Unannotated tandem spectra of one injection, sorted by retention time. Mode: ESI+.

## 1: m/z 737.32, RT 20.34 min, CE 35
BEGIN PEAKS
477.33 = 0.720;
544.10 = 0.485;
557.44 = 0.629;
575.27 = 0.447;
646.76 = 0.337;
656.26 = 0.473;
677.90 = 0.403;
693.20 = 0.674;
707.75 = 0.683;
719.19 = 1.000
END PEAKS

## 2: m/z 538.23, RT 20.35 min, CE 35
BEGIN PEAKS
311.69 = 0.189;
360.62 = 0.123;
376.25 = 0.124;
386.38 = 0.211;
457.57 = 0.267;
470.25 = 0.123;
476.41 = 0.248;
494.35 = 0.234;
510.31 = 0.123;
520.21 = 1.000
END PEAKS

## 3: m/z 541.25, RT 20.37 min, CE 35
BEGIN PEAKS
345.36 = 0.325;
361.27 = 0.810;
363.17 = 0.795;
379.52 = 0.589;
421.25 = 0.354;
497.33 = 0.646;
513.26 = 0.321;
523.31 = 1.000;
524.26 = 0.536;
527.21 = 0.372
END PEAKS

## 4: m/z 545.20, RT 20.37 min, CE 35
BEGIN PEAKS
185.21 = 0.113;
259.19 = 0.037;
309.15 = 1.000;
382.32 = 0.061;
383.11 = 0.287;
501.21 = 0.051;
515.32 = 0.032;
526.17 = 0.031;
527.20 = 0.032;
530.03 = 0.109
END PEAKS

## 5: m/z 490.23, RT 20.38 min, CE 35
BEGIN PEAKS
330.24 = 0.089;
342.14 = 0.099;
343.20 = 0.151;
402.23 = 0.164;
427.14 = 1.000;
446.10 = 0.617;
454.20 = 0.090;
462.17 = 0.117;
471.60 = 0.108;
472.27 = 0.440
END PEAKS

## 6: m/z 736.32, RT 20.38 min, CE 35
BEGIN PEAKS
474.43 = 0.192;
542.45 = 1.000;
543.24 = 0.057;
556.31 = 0.070;
562.08 = 0.069;
574.03 = 0.072;
672.85 = 0.055;
679.95 = 0.069;
692.46 = 0.079;
718.16 = 0.169
END PEAKS

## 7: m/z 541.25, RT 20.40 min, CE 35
BEGIN PEAKS
361.29 = 0.221;
363.02 = 0.168;
379.18 = 0.175;
386.56 = 0.110;
407.33 = 0.132;
442.67 = 0.171;
497.18 = 0.275;
505.32 = 0.148;
523.27 = 1.000;
524.12 = 0.102
END PEAKS

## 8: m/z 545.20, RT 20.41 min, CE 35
BEGIN PEAKS
185.22 = 0.203;
279.11 = 0.049;
309.12 = 1.000;
382.49 = 0.130;
383.12 = 0.444;
457.13 = 0.061;
501.14 = 0.092;
526.45 = 0.043;
527.30 = 0.042;
530.14 = 0.177
END PEAKS

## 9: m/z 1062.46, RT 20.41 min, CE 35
BEGIN PEAKS
574.28 = 0.893;
705.42 = 0.472;
722.47 = 0.471;
782.21 = 0.520;
885.29 = 0.480;
949.79 = 0.443;
974.53 = 0.644;
1008.11 = 0.932;
1017.99 = 0.512;
1044.61 = 1.000
END PEAKS

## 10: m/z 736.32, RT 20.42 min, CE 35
BEGIN PEAKS
538.20 = 0.282;
542.71 = 0.453;
574.15 = 0.273;
577.12 = 0.252;
620.37 = 0.280;
625.59 = 0.246;
673.25 = 0.289;
692.16 = 0.406;
700.06 = 0.363;
718.31 = 1.000
END PEAKS

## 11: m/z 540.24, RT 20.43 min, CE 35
BEGIN PEAKS
219.16 = 0.812;
374.45 = 0.260;
403.23 = 0.192;
412.07 = 0.364;
461.28 = 0.158;
467.44 = 0.250;
480.07 = 0.160;
482.44 = 0.363;
522.27 = 1.000;
523.09 = 0.198
END PEAKS

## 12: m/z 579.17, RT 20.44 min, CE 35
BEGIN PEAKS
287.12 = 0.140;
367.14 = 0.053;
432.96 = 1.000;
547.30 = 0.045;
561.22 = 0.027
END PEAKS

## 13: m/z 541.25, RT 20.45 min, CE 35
BEGIN PEAKS
217.05 = 0.176;
327.37 = 0.156;
361.24 = 0.474;
363.25 = 0.323;
395.24 = 0.271;
428.08 = 0.187;
497.40 = 0.646;
512.76 = 0.150;
521.17 = 0.148;
523.26 = 1.000
END PEAKS

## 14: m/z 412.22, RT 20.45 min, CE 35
BEGIN PEAKS
203.12 = 0.472;
250.21 = 0.295;
266.00 = 0.214;
291.89 = 0.196;
343.82 = 0.569;
367.03 = 0.251;
370.16 = 0.199;
381.03 = 0.185;
384.00 = 0.202;
394.29 = 1.000
END PEAKS

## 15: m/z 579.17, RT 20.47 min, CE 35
BEGIN PEAKS
287.14 = 0.149;
432.97 = 1.000
END PEAKS

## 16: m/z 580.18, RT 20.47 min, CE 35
BEGIN PEAKS
287.14 = 0.156;
288.19 = 0.188;
335.53 = 0.069;
367.18 = 0.215;
368.10 = 0.079;
416.32 = 0.046;
432.95 = 0.355;
434.05 = 1.000;
548.28 = 0.059;
562.25 = 0.049
END PEAKS

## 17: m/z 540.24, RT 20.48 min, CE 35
BEGIN PEAKS
219.53 = 0.354;
249.13 = 0.184;
292.08 = 0.188;
318.74 = 0.257;
378.15 = 0.650;
411.86 = 0.223;
426.96 = 0.231;
442.91 = 0.295;
494.02 = 0.212;
522.15 = 1.000
END PEAKS

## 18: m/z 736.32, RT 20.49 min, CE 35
BEGIN PEAKS
433.00 = 0.337;
447.06 = 0.391;
578.23 = 0.417;
615.31 = 0.493;
678.15 = 0.382;
680.10 = 0.314;
688.02 = 0.323;
712.33 = 0.358;
714.40 = 0.418;
718.34 = 1.000
END PEAKS

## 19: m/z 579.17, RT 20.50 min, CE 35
BEGIN PEAKS
287.16 = 0.172;
432.98 = 1.000
END PEAKS

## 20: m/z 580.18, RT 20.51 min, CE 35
BEGIN PEAKS
287.09 = 0.127;
288.08 = 0.153;
367.28 = 0.055;
416.14 = 0.024;
432.96 = 0.571;
434.06 = 1.000
END PEAKS

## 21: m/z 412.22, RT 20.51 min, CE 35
BEGIN PEAKS
325.94 = 0.471;
341.12 = 0.532;
343.86 = 0.437;
359.20 = 0.268;
371.30 = 0.483;
379.93 = 0.277;
381.40 = 0.595;
393.07 = 0.324;
394.26 = 1.000;
400.08 = 0.555
END PEAKS

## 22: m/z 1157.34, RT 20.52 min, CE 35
BEGIN PEAKS
380.94 = 0.035;
410.94 = 0.041;
798.24 = 0.248;
811.24 = 0.039;
853.54 = 0.038;
995.32 = 1.000;
1037.31 = 0.086;
1082.65 = 0.047;
1112.05 = 0.046;
1121.21 = 0.090
END PEAKS

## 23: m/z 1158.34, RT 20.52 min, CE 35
BEGIN PEAKS
798.17 = 0.072;
799.10 = 0.161;
811.94 = 0.168;
849.53 = 0.137;
871.43 = 0.108;
996.11 = 1.000;
1013.94 = 0.086;
1118.08 = 0.094;
1133.83 = 0.110;
1140.26 = 0.163
END PEAKS

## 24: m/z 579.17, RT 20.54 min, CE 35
BEGIN PEAKS
287.08 = 0.145;
432.94 = 1.000
END PEAKS

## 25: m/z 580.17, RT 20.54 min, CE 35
BEGIN PEAKS
287.06 = 0.126;
288.08 = 0.102;
367.23 = 0.132;
368.27 = 0.047;
397.18 = 0.035;
432.99 = 0.354;
433.99 = 1.000;
526.38 = 0.037;
544.07 = 0.041;
547.33 = 0.042
END PEAKS

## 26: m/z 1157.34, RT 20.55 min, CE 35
BEGIN PEAKS
456.97 = 0.055;
691.45 = 0.054;
783.18 = 0.068;
798.12 = 0.286;
810.80 = 0.071;
832.75 = 0.056;
871.24 = 0.055;
893.64 = 0.048;
905.20 = 0.070;
995.36 = 1.000
END PEAKS

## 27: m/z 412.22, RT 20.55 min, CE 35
BEGIN PEAKS
269.10 = 0.265;
331.65 = 0.255;
340.81 = 0.602;
359.11 = 0.349;
360.24 = 0.386;
368.23 = 0.400;
369.13 = 0.255;
381.19 = 0.617;
394.18 = 1.000;
394.95 = 0.433
END PEAKS

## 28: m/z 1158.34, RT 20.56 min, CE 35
BEGIN PEAKS
407.15 = 0.110;
586.25 = 0.146;
634.02 = 0.103;
794.31 = 0.103;
798.37 = 0.104;
799.35 = 0.116;
828.44 = 0.099;
886.12 = 0.177;
995.54 = 0.133;
996.42 = 1.000
END PEAKS

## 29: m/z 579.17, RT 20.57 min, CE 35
BEGIN PEAKS
287.13 = 0.159;
432.94 = 1.000
END PEAKS

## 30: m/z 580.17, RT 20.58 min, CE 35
BEGIN PEAKS
195.25 = 0.025;
287.14 = 0.110;
288.15 = 0.149;
367.25 = 0.092;
415.95 = 0.029;
432.96 = 0.332;
434.04 = 1.000;
544.00 = 0.027;
562.15 = 0.031;
563.58 = 0.023
END PEAKS

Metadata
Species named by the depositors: Arabidopsis thaliana
Acquired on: LTQ-FT (Thermo Fisher Scientific)
This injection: genotype: wild-type; organism: Arabidopsis thaliana; tissue: leaf; isolate: KDRI2022_SE20_AT0001
Dataset: Arabidopsis thaliana leaf metabolite analysis for a software test
